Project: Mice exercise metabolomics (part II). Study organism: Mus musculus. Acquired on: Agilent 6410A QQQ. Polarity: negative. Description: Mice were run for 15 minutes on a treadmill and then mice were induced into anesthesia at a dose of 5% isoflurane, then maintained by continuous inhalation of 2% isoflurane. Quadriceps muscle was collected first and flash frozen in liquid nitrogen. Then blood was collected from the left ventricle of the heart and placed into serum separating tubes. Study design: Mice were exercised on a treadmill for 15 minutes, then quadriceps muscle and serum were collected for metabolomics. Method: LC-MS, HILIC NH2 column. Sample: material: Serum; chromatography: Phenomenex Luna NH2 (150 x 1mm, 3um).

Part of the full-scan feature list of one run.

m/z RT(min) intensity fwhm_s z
221.977 13.39 1.8e3 7 -
375.082 13.39 1.3e3 7 -
390.994 13.39 1.3e3 7 -
259.930 13.39 1.0e3 9 -
257.934 13.40 1.7e3 10 -
428.026 13.42 1.1e3 8 -
487.096 13.44 1.4e3 10 -
523.078 13.45 1.6e3 11 -
487.103 13.45 1.4e3 12 -
288.068 13.47 8.5e2 10 -
330.080 13.47 7.8e2 13 -
274.053 13.49 2.1e3 14 -
327.019 13.49 1.2e3 13 -
248.043 13.50 1.7e3 13 -
176.047 13.50 9.9e2 12 -
286.912 13.52 3.0e3 13 1
339.035 13.52 1.5e3 20 -
195.812 13.54 3.6e3 89 -
388.135 13.54 1.0e3 10 -
276.050 13.54 1.0e3 11 -
736.035 13.55 3.1e3 10 1
578.015 13.55 2.3e3 10 1
345.090 13.55 1.7e3 14 -
698.079 13.55 1.3e3 8 -
250.980 13.55 1.3e3 17 -
722.052 13.55 8.6e2 10 -
136.935 13.55 7.9e2 37 -
503.276 13.55 7.9e2 58 -
162.840 13.57 2.4e3 137 -
576.032 13.57 2.0e3 10 -
720.061 13.57 1.8e3 10 -
331.107 13.57 1.3e3 8 -
562.034 13.57 1.0e3 10 -
174.955 13.57 7.9e2 14 -
160.062 13.59 1.4e3 10 -
286.914 13.60 2.3e3 9 -
487.284 13.60 1.7e3 145 -
138.942 13.64 1.2e3 14 -
156.991 13.64 9.8e2 15 -
276.054 13.64 9.1e2 5 -
